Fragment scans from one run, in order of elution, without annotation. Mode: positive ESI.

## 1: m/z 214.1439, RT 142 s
m=88.0393;h=16, m=91.0542;h=17, m=93.0698;h=28, m=105.0697;h=15, m=119.0856;h=130, m=133.1013;h=71, m=136.1122;h=219, m=142.0867;h=60, m=154.1228;h=124, m=178.1226;h=55, m=179.1066;h=12, m=196.0601;h=14, m=196.1331;h=224, m=214.1438;h=1000

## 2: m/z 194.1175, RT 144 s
m=107.0493;h=34, m=135.0441;h=446, m=148.1120;h=20, m=176.1069;h=75, m=176.1427;h=19, m=194.1179;h=1000

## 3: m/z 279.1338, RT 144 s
m=93.0703;h=9, m=149.0234;h=33, m=173.0952;h=10, m=216.1019;h=28, m=217.1341;h=14, m=219.1130;h=27, m=220.0956;h=9, m=233.1282;h=37, m=234.1125;h=15, m=235.1445;h=34, m=261.0876;h=29, m=261.1233;h=123, m=262.1068;h=42, m=279.1344;h=1000

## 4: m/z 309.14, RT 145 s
m=124.0755;h=31, m=246.1119;h=44, m=247.1424;h=37, m=249.1230;h=18, m=263.1024;h=36, m=263.1370;h=46, m=264.1221;h=18, m=273.1224;h=61, m=274.1065;h=27, m=291.0971;h=173, m=291.1331;h=298, m=292.0811;h=36, m=292.1176;h=41, m=309.1446;h=1000

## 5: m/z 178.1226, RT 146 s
m=91.0544;h=111, m=119.0493;h=408, m=160.1122;h=22, m=178.1228;h=1000

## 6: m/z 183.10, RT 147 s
m=90.9478;h=48, m=95.0491;h=27, m=95.0855;h=29, m=97.9689;h=37, m=113.9638;h=738, m=123.0439;h=29, m=123.0804;h=37, m=131.9743;h=202, m=137.0597;h=31, m=137.0959;h=27, m=141.9587;h=161, m=159.9692;h=121, m=165.0903;h=37, m=183.0993;h=1000

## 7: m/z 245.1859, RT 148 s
m=96.0808;h=55, m=97.0650;h=25, m=114.0915;h=724, m=132.1020;h=195, m=199.0640;h=66, m=217.0743;h=93, m=227.1762;h=159, m=228.1597;h=782, m=245.1863;h=1000

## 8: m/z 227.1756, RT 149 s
m=79.0544;h=16, m=96.0808;h=194, m=97.0648;h=8, m=113.1073;h=35, m=114.0914;h=134, m=115.0754;h=10, m=209.1649;h=237, m=227.1756;h=1000

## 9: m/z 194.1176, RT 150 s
m=107.0490;h=33, m=124.0506;h=15, m=135.0441;h=464, m=148.1123;h=15, m=149.0599;h=51, m=151.0758;h=18, m=176.1068;h=63, m=194.1180;h=1000

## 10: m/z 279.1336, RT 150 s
m=149.0234;h=37, m=173.0956;h=12, m=201.1019;h=13, m=216.1027;h=12, m=217.1337;h=13, m=218.1177;h=13, m=233.1288;h=35, m=235.1445;h=26, m=247.1084;h=34, m=261.0870;h=35, m=261.1232;h=136, m=261.1643;h=12, m=262.1075;h=27, m=279.1342;h=1000

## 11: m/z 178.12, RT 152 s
m=91.0543;h=113, m=119.0493;h=426, m=178.1227;h=1000

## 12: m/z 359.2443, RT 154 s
m=133.0761;h=1000, m=209.1655;h=30, m=227.1756;h=194

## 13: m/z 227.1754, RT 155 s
m=79.0544;h=17, m=96.0808;h=184, m=97.0648;h=7, m=113.1073;h=32, m=114.0914;h=132, m=115.0754;h=9, m=209.1649;h=231, m=227.1755;h=1000

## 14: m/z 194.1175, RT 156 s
m=107.0492;h=25, m=135.0441;h=400, m=170.9736;h=13, m=176.0707;h=26, m=176.1072;h=42, m=194.1176;h=1000

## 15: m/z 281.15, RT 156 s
m=119.0854;h=18, m=147.0918;h=20, m=165.1273;h=20, m=208.1342;h=38, m=217.1329;h=26, m=219.1505;h=21, m=220.1336;h=27, m=235.1444;h=26, m=237.1237;h=18, m=245.1288;h=211, m=263.1041;h=55, m=263.1387;h=225, m=264.1263;h=19, m=281.1496;h=1000

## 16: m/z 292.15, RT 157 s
m=96.0807;h=242, m=202.1227;h=201, m=204.1021;h=355, m=228.1383;h=223, m=230.1556;h=227, m=241.1281;h=209, m=246.1498;h=287, m=247.1435;h=240, m=256.1533;h=1000, m=274.1096;h=328, m=274.1445;h=867, m=274.1620;h=188, m=275.1386;h=320

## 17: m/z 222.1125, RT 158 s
m=91.0542;h=42, m=119.0491;h=92, m=135.0443;h=24, m=147.0678;h=92, m=161.0833;h=29, m=163.0390;h=102, m=163.0759;h=44, m=176.1070;h=342, m=178.0864;h=13, m=178.1225;h=91, m=204.0652;h=23, m=204.1019;h=418, m=204.1388;h=27, m=222.1126;h=1000

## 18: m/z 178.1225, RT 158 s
m=91.0542;h=112, m=119.0492;h=395, m=137.0770;h=15, m=160.1120;h=16, m=178.1226;h=1000

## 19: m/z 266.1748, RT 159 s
m=91.0541;h=17, m=136.0733;h=34, m=176.1066;h=8, m=202.0860;h=22, m=220.0974;h=20, m=220.1330;h=15, m=220.1703;h=17, m=221.1288;h=10, m=230.0808;h=9, m=248.0909;h=88, m=248.1278;h=185, m=248.1661;h=16, m=249.1244;h=19, m=266.1748;h=1000

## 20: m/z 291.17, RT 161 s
m=226.1102;h=364, m=227.1195;h=60, m=228.1021;h=31, m=240.1257;h=378, m=245.1268;h=40, m=246.1119;h=37, m=247.1443;h=35, m=255.1492;h=845, m=259.1150;h=352, m=273.0876;h=43, m=273.1238;h=122, m=273.1595;h=1000, m=274.1075;h=46, m=291.1724;h=604

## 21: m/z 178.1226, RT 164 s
m=91.0543;h=128, m=119.0492;h=414, m=178.1225;h=1000

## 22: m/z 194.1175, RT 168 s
m=107.0491;h=36, m=135.0441;h=440, m=161.0836;h=24, m=176.0704;h=24, m=176.1071;h=130, m=194.1178;h=1000

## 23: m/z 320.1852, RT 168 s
m=95.0491;h=9, m=230.1540;h=110, m=246.1488;h=46, m=258.1491;h=54, m=267.0871;h=10, m=275.1393;h=9, m=276.1604;h=17, m=284.1636;h=19, m=302.1060;h=16, m=302.1410;h=39, m=302.1757;h=26, m=303.1023;h=9, m=303.1348;h=19, m=320.1857;h=1000

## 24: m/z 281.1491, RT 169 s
m=124.0756;h=24, m=147.0917;h=209, m=161.0964;h=17, m=165.1025;h=147, m=176.1071;h=16, m=192.1023;h=10, m=218.1180;h=16, m=235.1109;h=28, m=235.1445;h=25, m=245.1305;h=42, m=263.1034;h=56, m=263.1385;h=169, m=264.1231;h=34, m=281.1495;h=1000

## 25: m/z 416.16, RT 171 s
m=273.1109;h=244, m=275.0908;h=242, m=289.1064;h=349, m=299.0907;h=275, m=317.1013;h=555, m=317.1386;h=238, m=335.1121;h=673, m=345.0959;h=355, m=345.1340;h=237, m=353.1212;h=338, m=363.1067;h=784, m=363.1455;h=349, m=381.1177;h=1000, m=399.1303;h=355

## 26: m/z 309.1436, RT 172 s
m=124.0759;h=74, m=168.0656;h=40, m=203.1065;h=37, m=246.1125;h=42, m=247.1444;h=51, m=263.1382;h=64, m=265.1545;h=54, m=273.1220;h=81, m=274.1078;h=41, m=291.0957;h=66, m=291.1332;h=283, m=291.1690;h=43, m=292.1180;h=92, m=309.1441;h=1000

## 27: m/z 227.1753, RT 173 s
m=83.0856;h=44, m=100.1121;h=1000, m=209.1648;h=322, m=227.1755;h=487

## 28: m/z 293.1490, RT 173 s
m=122.0603;h=19, m=122.0710;h=23, m=123.0789;h=40, m=167.0816;h=18, m=201.0906;h=18, m=206.1177;h=23, m=247.1069;h=23, m=247.1440;h=45, m=261.1227;h=31, m=265.1541;h=19, m=275.1017;h=45, m=275.1403;h=154, m=276.1230;h=21, m=293.1498;h=1000

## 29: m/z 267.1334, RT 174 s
m=99.0440;h=24, m=161.0961;h=21, m=203.1186;h=60, m=204.1021;h=27, m=221.1306;h=58, m=222.1133;h=24, m=231.1134;h=273, m=235.1428;h=39, m=249.1236;h=534, m=249.1601;h=46, m=250.1072;h=69, m=267.1340;h=1000

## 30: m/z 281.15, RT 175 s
m=105.0699;h=13, m=107.0853;h=11, m=147.0916;h=204, m=165.1024;h=26, m=218.1180;h=16, m=235.1077;h=12, m=235.1437;h=14, m=245.1307;h=23, m=246.1128;h=11, m=263.1022;h=16, m=263.1389;h=110, m=264.0868;h=10, m=264.1217;h=23, m=281.1491;h=1000

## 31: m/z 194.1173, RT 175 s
m=107.0490;h=38, m=135.0440;h=385, m=150.0915;h=45, m=176.0705;h=12, m=176.1069;h=84, m=176.1428;h=14, m=194.1175;h=1000

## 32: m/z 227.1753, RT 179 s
m=83.0856;h=42, m=100.1120;h=1000, m=209.1648;h=333, m=227.1754;h=486

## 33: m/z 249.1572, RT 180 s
m=161.0963;h=32, m=188.0933;h=42, m=203.1199;h=65, m=216.0891;h=58, m=231.1130;h=1000, m=249.1588;h=831

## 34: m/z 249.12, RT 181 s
m=188.0939;h=37, m=203.1196;h=65, m=216.0893;h=63, m=231.1130;h=1000, m=231.1503;h=47, m=249.1234;h=649

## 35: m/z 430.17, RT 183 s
m=130.1590;h=1000, m=285.1117;h=168, m=303.0853;h=153, m=303.1225;h=142, m=313.1061;h=237, m=331.1166;h=362, m=349.0937;h=247, m=349.1281;h=334, m=359.1129;h=304, m=367.1018;h=184, m=377.0847;h=161, m=377.1232;h=414, m=395.0872;h=348, m=395.1392;h=391

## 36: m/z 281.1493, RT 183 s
m=124.0754;h=36, m=136.0620;h=40, m=147.0803;h=34, m=147.0916;h=137, m=163.0391;h=36, m=165.1024;h=137, m=235.1437;h=36, m=236.1282;h=30, m=245.1267;h=35, m=249.0947;h=65, m=263.1020;h=48, m=263.1383;h=229, m=264.1224;h=46, m=281.1490;h=1000

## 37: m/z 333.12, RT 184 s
m=217.1047;h=38, m=269.1198;h=33, m=275.1099;h=1000, m=287.1083;h=43, m=315.0960;h=43, m=315.1310;h=90, m=315.1680;h=34

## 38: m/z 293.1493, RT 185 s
m=124.0756;h=19, m=127.0500;h=40, m=131.0855;h=16, m=162.0911;h=17, m=187.1114;h=18, m=219.0705;h=23, m=247.1086;h=16, m=247.1451;h=29, m=257.1278;h=18, m=261.1229;h=48, m=275.1016;h=35, m=275.1388;h=225, m=276.1211;h=32, m=293.1495;h=1000

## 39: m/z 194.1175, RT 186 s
m=107.0493;h=38, m=120.0808;h=13, m=135.0441;h=438, m=148.0393;h=16, m=148.0757;h=14, m=149.0234;h=55, m=166.1226;h=36, m=176.0708;h=124, m=176.1066;h=67, m=194.1175;h=1000

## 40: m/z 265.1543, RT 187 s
m=103.0389;h=17, m=128.0705;h=17, m=159.0803;h=20, m=176.1071;h=24, m=203.1190;h=27, m=219.1147;h=20, m=219.1502;h=84, m=220.0965;h=21, m=229.1332;h=23, m=230.1178;h=18, m=247.1089;h=95, m=247.1440;h=487, m=248.1279;h=30, m=265.1549;h=1000

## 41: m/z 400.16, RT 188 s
m=273.1123;h=284, m=301.1059;h=436, m=319.1176;h=555, m=329.1011;h=231, m=337.0919;h=223, m=337.1290;h=269, m=347.1127;h=840, m=347.1502;h=243, m=364.1377;h=241, m=365.0854;h=273, m=365.1233;h=1000, m=365.1620;h=232, m=383.1361;h=608, m=400.1609;h=364

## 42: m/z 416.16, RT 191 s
m=261.1114;h=210, m=289.1066;h=309, m=317.1016;h=528, m=317.1387;h=270, m=321.0972;h=210, m=335.1121;h=733, m=345.1001;h=308, m=345.1302;h=287, m=353.1249;h=348, m=363.1072;h=704, m=363.1448;h=325, m=381.1168;h=1000, m=381.1558;h=207, m=399.1244;h=324

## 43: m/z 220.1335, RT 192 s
m=146.0595;h=9, m=160.0754;h=7, m=162.0910;h=50, m=164.0705;h=9, m=173.0840;h=25, m=174.0900;h=29, m=174.1276;h=39, m=176.0703;h=18, m=188.1069;h=178, m=190.1228;h=9, m=202.0851;h=30, m=202.1227;h=168, m=202.1594;h=7, m=220.1336;h=1000

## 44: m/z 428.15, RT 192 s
m=301.1069;h=332, m=329.1013;h=544, m=329.1380;h=338, m=347.1107;h=539, m=357.1341;h=287, m=365.1225;h=484, m=375.1052;h=786, m=375.1508;h=376, m=392.1354;h=260, m=393.1161;h=1000, m=393.1570;h=366, m=410.1484;h=323, m=411.1265;h=601, m=428.1458;h=701

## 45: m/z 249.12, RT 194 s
m=119.0853;h=14, m=150.0773;h=17, m=161.0961;h=17, m=185.1077;h=135, m=188.0707;h=14, m=203.1049;h=15, m=204.1021;h=14, m=213.1034;h=47, m=231.0755;h=11, m=231.1131;h=371, m=231.1500;h=22, m=249.1235;h=1000

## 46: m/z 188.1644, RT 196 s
m=88.0758;h=532, m=123.1168;h=64, m=132.1019;h=52, m=142.1227;h=746, m=188.1645;h=1000

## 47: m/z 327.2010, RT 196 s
m=87.0442;h=30, m=89.0598;h=1000, m=133.0860;h=548, m=177.1122;h=105, m=327.2016;h=98

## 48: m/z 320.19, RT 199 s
m=176.1432;h=52, m=201.1115;h=15, m=257.1008;h=6, m=267.0856;h=7, m=274.1099;h=13, m=274.1447;h=11, m=276.1954;h=7, m=285.0957;h=12, m=285.1298;h=13, m=302.1040;h=17, m=302.1416;h=28, m=302.1761;h=22, m=303.1336;h=22, m=320.1854;h=1000

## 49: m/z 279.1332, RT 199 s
m=147.0917;h=1000, m=247.1084;h=34, m=261.1230;h=51, m=279.1337;h=202

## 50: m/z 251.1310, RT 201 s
m=77.0056;h=449, m=89.0598;h=583, m=95.0159;h=1000, m=119.0158;h=49, m=121.0315;h=144, m=133.0860;h=229, m=145.0680;h=413, m=147.0472;h=890, m=165.0579;h=63, m=189.0938;h=174, m=191.0731;h=352, m=206.1175;h=47, m=233.1201;h=947, m=234.1119;h=44

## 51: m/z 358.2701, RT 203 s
m=87.0442;h=87, m=89.0598;h=185, m=103.0390;h=288, m=114.0914;h=377, m=132.1019;h=71, m=133.0859;h=142, m=209.1648;h=68, m=227.1756;h=125, m=228.1595;h=364, m=245.1859;h=230, m=340.2596;h=88, m=341.1806;h=77, m=341.2436;h=151, m=358.2701;h=1000

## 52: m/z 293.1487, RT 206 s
m=124.0758;h=43, m=136.0756;h=44, m=138.0914;h=32, m=159.1168;h=26, m=187.1113;h=25, m=230.1177;h=31, m=247.1467;h=46, m=257.1306;h=34, m=258.1118;h=32, m=261.1232;h=46, m=275.1044;h=32, m=275.1388;h=467, m=276.1226;h=62, m=293.1492;h=1000

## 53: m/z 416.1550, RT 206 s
m=271.0966;h=274, m=289.1065;h=431, m=299.1260;h=315, m=317.1015;h=595, m=317.1381;h=417, m=335.1119;h=760, m=345.0953;h=381, m=345.1294;h=431, m=353.1223;h=376, m=363.1066;h=794, m=363.1447;h=534, m=381.1159;h=1000, m=381.1622;h=346, m=399.1255;h=426

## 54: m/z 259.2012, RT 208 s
m=79.0544;h=31, m=96.0807;h=58, m=97.0647;h=32, m=114.0913;h=720, m=129.0909;h=186, m=146.1175;h=442, m=227.1754;h=71, m=241.1909;h=37, m=242.1750;h=854, m=259.2014;h=1000

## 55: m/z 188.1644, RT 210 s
m=76.0396;h=16, m=86.0966;h=140, m=88.0759;h=14, m=100.1121;h=128, m=132.1019;h=117, m=142.0862;h=14, m=142.1229;h=16, m=142.1591;h=295, m=170.1542;h=14, m=188.1645;h=1000

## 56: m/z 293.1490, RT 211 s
m=162.0909;h=34, m=187.1112;h=29, m=229.1327;h=33, m=233.1295;h=103, m=234.1126;h=41, m=247.1453;h=85, m=248.1290;h=42, m=249.1597;h=50, m=257.1275;h=45, m=261.1236;h=50, m=275.1013;h=31, m=275.1389;h=456, m=276.1224;h=55, m=293.1491;h=1000

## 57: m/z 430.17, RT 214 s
m=285.1119;h=247, m=303.1217;h=399, m=313.1061;h=231, m=321.1334;h=210, m=331.1167;h=682, m=349.1283;h=696, m=359.1124;h=403, m=359.1498;h=230, m=367.1395;h=356, m=377.1229;h=690, m=377.1608;h=220, m=395.0956;h=243, m=395.1357;h=1000, m=413.1462;h=408

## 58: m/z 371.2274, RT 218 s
m=87.0442;h=40, m=89.0598;h=1000, m=133.0860;h=585, m=177.1122;h=129, m=371.2321;h=47

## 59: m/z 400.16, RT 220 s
m=273.1115;h=294, m=301.1061;h=471, m=301.1430;h=248, m=319.1173;h=583, m=319.1540;h=195, m=329.1014;h=245, m=329.1386;h=281, m=337.1283;h=432, m=347.1123;h=675, m=347.1491;h=386, m=365.0842;h=206, m=365.1234;h=1000, m=365.1606;h=307, m=383.1332;h=615

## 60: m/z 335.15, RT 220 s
m=173.0964;h=12, m=182.0813;h=76, m=199.1120;h=12, m=201.0905;h=11, m=215.1066;h=11, m=229.1219;h=12, m=271.0972;h=10, m=271.1307;h=16, m=289.1129;h=10, m=289.1467;h=11, m=299.1294;h=10, m=317.1077;h=19, m=317.1394;h=242, m=335.1499;h=1000

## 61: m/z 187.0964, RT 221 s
m=83.0493;h=213, m=95.0855;h=55, m=101.0597;h=767, m=111.0441;h=1000, m=123.0803;h=40, m=129.0546;h=433, m=141.0909;h=69, m=147.0652;h=81, m=169.0860;h=55, m=187.0966;h=624

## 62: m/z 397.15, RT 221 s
m=187.1126;h=385, m=227.1070;h=568, m=273.1125;h=416, m=287.1273;h=566, m=297.1110;h=417, m=315.1222;h=910, m=333.0970;h=469, m=333.1346;h=697, m=343.1185;h=432, m=351.1471;h=445, m=361.1319;h=899, m=379.1009;h=483, m=379.1400;h=1000, m=380.1368;h=427

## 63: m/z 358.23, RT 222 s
m=77.0055;h=110, m=95.0160;h=293, m=145.0680;h=270, m=147.0473;h=234, m=189.0941;h=1000, m=259.0959;h=69, m=277.1079;h=103, m=277.1469;h=514, m=295.1189;h=75, m=295.1572;h=157, m=305.1021;h=117, m=305.1382;h=80, m=323.1131;h=169, m=341.1219;h=121

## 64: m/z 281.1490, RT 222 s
m=87.0442;h=117, m=96.0809;h=71, m=122.0601;h=51, m=124.0758;h=136, m=161.0958;h=52, m=190.1220;h=53, m=208.1334;h=101, m=236.1274;h=62, m=249.1245;h=56, m=249.1956;h=69, m=253.1545;h=100, m=263.1373;h=93, m=264.1231;h=60, m=281.1488;h=1000

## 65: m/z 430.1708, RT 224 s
m=87.0442;h=312, m=89.0600;h=504, m=103.0391;h=655, m=133.0861;h=435, m=285.1117;h=404, m=303.1223;h=415, m=331.1179;h=637, m=349.1287;h=737, m=367.1406;h=345, m=377.1230;h=939, m=385.2074;h=370, m=395.1347;h=1000, m=413.1447;h=359, m=430.1652;h=357

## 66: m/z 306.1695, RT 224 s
m=96.0808;h=120, m=119.0857;h=21, m=205.0866;h=31, m=214.0869;h=25, m=228.1386;h=69, m=253.1077;h=27, m=256.1332;h=119, m=260.1649;h=45, m=271.1176;h=24, m=274.0350;h=34, m=274.1440;h=198, m=288.1247;h=19, m=288.1592;h=155, m=306.1694;h=1000

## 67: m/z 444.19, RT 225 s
m=285.1128;h=434, m=299.1279;h=448, m=317.1384;h=468, m=345.0966;h=563, m=345.1341;h=755, m=363.1025;h=657, m=363.1467;h=836, m=373.1289;h=516, m=381.1123;h=543, m=391.0936;h=720, m=391.1437;h=972, m=409.1121;h=932, m=409.1593;h=1000, m=427.1238;h=411

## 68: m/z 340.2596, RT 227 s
m=96.0808;h=222, m=113.1073;h=111, m=114.0914;h=244, m=209.1649;h=553, m=226.1916;h=64, m=227.1756;h=238, m=322.2487;h=1000, m=340.2597;h=901

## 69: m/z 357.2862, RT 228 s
m=96.0809;h=78, m=113.1074;h=38, m=114.0914;h=79, m=209.1651;h=240, m=227.1758;h=115, m=322.2489;h=731, m=340.2600;h=1000

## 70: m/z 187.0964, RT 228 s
m=83.0493;h=244, m=95.0856;h=51, m=101.0598;h=803, m=111.0441;h=1000, m=123.0805;h=36, m=129.0547;h=426, m=141.0909;h=62, m=147.0653;h=92, m=169.0863;h=39, m=187.0966;h=595

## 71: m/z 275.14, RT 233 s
m=93.0698;h=19, m=105.0701;h=28, m=110.0602;h=29, m=126.0551;h=20, m=146.0603;h=25, m=148.0758;h=20, m=150.0910;h=29, m=161.1326;h=19, m=214.1229;h=142, m=215.1069;h=71, m=230.1179;h=35, m=257.1290;h=154, m=258.1125;h=220, m=275.1391;h=1000

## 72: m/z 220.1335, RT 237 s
m=146.0602;h=43, m=147.0675;h=31, m=148.0759;h=85, m=162.0911;h=37, m=164.0710;h=42, m=173.0837;h=158, m=174.0907;h=46, m=188.1070;h=1000, m=190.1232;h=40, m=202.0863;h=45, m=220.1336;h=923

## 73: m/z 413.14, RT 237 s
m=189.0912;h=417, m=215.1075;h=470, m=227.1071;h=399, m=229.0857;h=426, m=243.1019;h=484, m=261.1108;h=399, m=285.1115;h=487, m=303.1221;h=575, m=331.1174;h=787, m=331.1540;h=408, m=349.1290;h=770, m=359.1121;h=451, m=377.1198;h=803, m=395.1326;h=1000

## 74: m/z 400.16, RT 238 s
m=229.1229;h=183, m=259.0975;h=179, m=273.1122;h=293, m=301.1068;h=338, m=301.1431;h=206, m=319.1173;h=517, m=319.1538;h=264, m=329.1387;h=204, m=337.1275;h=358, m=347.1121;h=572, m=347.1503;h=406, m=365.1233;h=1000, m=365.1608;h=275, m=383.1305;h=450

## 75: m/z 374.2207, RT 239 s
m=77.0056;h=283, m=95.0160;h=526, m=121.0316;h=46, m=145.0681;h=1000, m=147.0473;h=429, m=189.0942;h=334, m=191.0734;h=72, m=233.1204;h=163, m=321.1333;h=31, m=321.1721;h=243, m=339.1073;h=35

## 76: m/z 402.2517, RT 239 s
m=77.0057;h=219, m=95.0159;h=385, m=145.0681;h=1000, m=147.0473;h=440, m=189.0940;h=376, m=233.1198;h=273, m=275.1273;h=190, m=303.1224;h=351, m=321.1331;h=331, m=321.1728;h=432, m=331.1168;h=195, m=349.1284;h=397, m=367.1011;h=222, m=367.1393;h=458

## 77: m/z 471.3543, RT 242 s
m=96.0809;h=51, m=114.0915;h=222, m=132.1020;h=21, m=209.1650;h=85, m=227.1757;h=102, m=228.1597;h=173, m=245.1860;h=90, m=322.2487;h=56, m=340.2599;h=53, m=341.2439;h=81, m=358.2704;h=160, m=453.3439;h=77, m=454.3275;h=36, m=471.3544;h=1000

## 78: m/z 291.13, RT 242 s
m=124.0758;h=238, m=136.0758;h=38, m=157.1011;h=41, m=200.1070;h=68, m=202.1223;h=47, m=228.1021;h=85, m=230.1182;h=84, m=245.1287;h=947, m=246.1122;h=119, m=247.1451;h=56, m=273.1236;h=497, m=273.1559;h=39, m=274.1072;h=248, m=291.1337;h=1000

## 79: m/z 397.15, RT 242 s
m=157.1011;h=344, m=199.1121;h=309, m=241.1230;h=308, m=269.1166;h=402, m=273.1122;h=409, m=287.1275;h=498, m=297.1119;h=319, m=315.1221;h=636, m=333.1334;h=649, m=343.1180;h=363, m=361.1297;h=724, m=379.1390;h=704, m=380.1388;h=452, m=397.1486;h=1000

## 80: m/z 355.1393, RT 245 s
m=117.0547;h=1000, m=161.0966;h=434, m=173.0962;h=420, m=185.0962;h=418, m=203.1066;h=547, m=217.0869;h=421, m=231.1011;h=544, m=245.1168;h=703, m=273.1118;h=877, m=291.1232;h=825, m=301.1060;h=528, m=319.1182;h=931, m=337.1301;h=965, m=355.1363;h=994

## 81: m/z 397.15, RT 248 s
m=210.1102;h=849, m=215.1067;h=452, m=229.1231;h=378, m=245.1169;h=382, m=269.1169;h=536, m=273.1120;h=455, m=287.1271;h=572, m=301.1065;h=383, m=305.1378;h=369, m=315.1222;h=754, m=333.1341;h=897, m=351.1471;h=431, m=361.1293;h=887, m=379.1401;h=1000

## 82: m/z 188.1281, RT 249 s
m=79.0545;h=64, m=83.0857;h=104, m=93.0700;h=46, m=97.1013;h=240, m=107.0856;h=287, m=114.0914;h=108, m=124.1121;h=130, m=125.0961;h=348, m=135.0804;h=239, m=142.1227;h=193, m=152.1071;h=109, m=153.0911;h=198, m=170.1176;h=1000, m=171.1017;h=32

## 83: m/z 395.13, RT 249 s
m=171.1171;h=224, m=211.1479;h=340, m=243.1012;h=234, m=285.1111;h=250, m=313.1066;h=256, m=313.1429;h=292, m=331.1183;h=428, m=331.1545;h=256, m=349.1298;h=249, m=359.1135;h=335, m=359.1524;h=333, m=377.1265;h=428, m=377.1656;h=305, m=395.1333;h=1000

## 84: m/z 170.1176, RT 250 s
m=79.0545;h=377, m=81.0701;h=175, m=83.0857;h=540, m=93.0700;h=177, m=97.1013;h=956, m=107.0856;h=870, m=110.0682;h=186, m=124.1122;h=531, m=125.0961;h=1000, m=135.0805;h=449, m=142.1229;h=312, m=152.1069;h=137, m=153.0911;h=203, m=170.1175;h=818

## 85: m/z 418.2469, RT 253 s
m=77.0056;h=315, m=95.0160;h=562, m=121.0317;h=79, m=145.0681;h=592, m=147.0473;h=1000, m=165.0580;h=73, m=189.0942;h=284, m=191.0735;h=162, m=233.1204;h=40, m=235.0997;h=94, m=365.1993;h=157

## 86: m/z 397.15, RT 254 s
m=199.1114;h=363, m=227.1071;h=479, m=241.1226;h=377, m=245.1166;h=377, m=269.1169;h=394, m=273.1119;h=448, m=287.1275;h=655, m=297.1112;h=347, m=315.1225;h=775, m=333.1337;h=766, m=343.1179;h=442, m=351.1460;h=514, m=361.1296;h=752, m=379.1376;h=1000

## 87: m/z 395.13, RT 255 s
m=215.1075;h=175, m=285.1134;h=214, m=285.1440;h=188, m=303.1233;h=173, m=313.1062;h=207, m=313.1424;h=251, m=331.1177;h=367, m=331.1550;h=250, m=349.1274;h=238, m=359.1110;h=210, m=359.1526;h=270, m=377.1174;h=361, m=377.1693;h=380, m=395.1322;h=1000

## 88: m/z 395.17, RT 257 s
m=215.1069;h=334, m=271.0970;h=341, m=285.1115;h=390, m=303.1227;h=371, m=313.1429;h=551, m=331.1185;h=694, m=331.1547;h=464, m=341.1390;h=354, m=349.1292;h=497, m=359.1117;h=401, m=359.1515;h=463, m=377.1262;h=765, m=377.1700;h=657, m=395.1717;h=1000

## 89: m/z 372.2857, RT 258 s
m=96.0808;h=51, m=114.0914;h=311, m=129.0910;h=51, m=146.1176;h=122, m=209.1649;h=44, m=227.1757;h=87, m=241.1913;h=20, m=242.1752;h=376, m=259.2015;h=247, m=337.1279;h=21, m=340.2598;h=25, m=354.2753;h=46, m=355.2598;h=146, m=372.2861;h=1000

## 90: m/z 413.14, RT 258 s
m=173.0961;h=613, m=201.0915;h=702, m=243.1026;h=607, m=257.1161;h=619, m=261.1124;h=612, m=285.1119;h=701, m=289.1068;h=628, m=303.1223;h=905, m=331.1169;h=1000, m=331.1547;h=625, m=349.1292;h=808, m=377.1187;h=941, m=395.1270;h=794, m=413.1360;h=727

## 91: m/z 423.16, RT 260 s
m=271.1328;h=403, m=281.1168;h=408, m=295.1327;h=531, m=299.1279;h=486, m=313.1068;h=405, m=313.1429;h=442, m=341.1007;h=384, m=341.1391;h=664, m=359.1119;h=409, m=359.1505;h=826, m=387.0994;h=447, m=387.1464;h=561, m=405.1176;h=569, m=405.1604;h=1000

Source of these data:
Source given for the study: environmental samples
Mass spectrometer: Q Exactive
Setting: coral reef
Material: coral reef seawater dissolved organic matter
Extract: PPL solid phase extraction
Project: Coral Reef DOM - HRAMP
MassIVE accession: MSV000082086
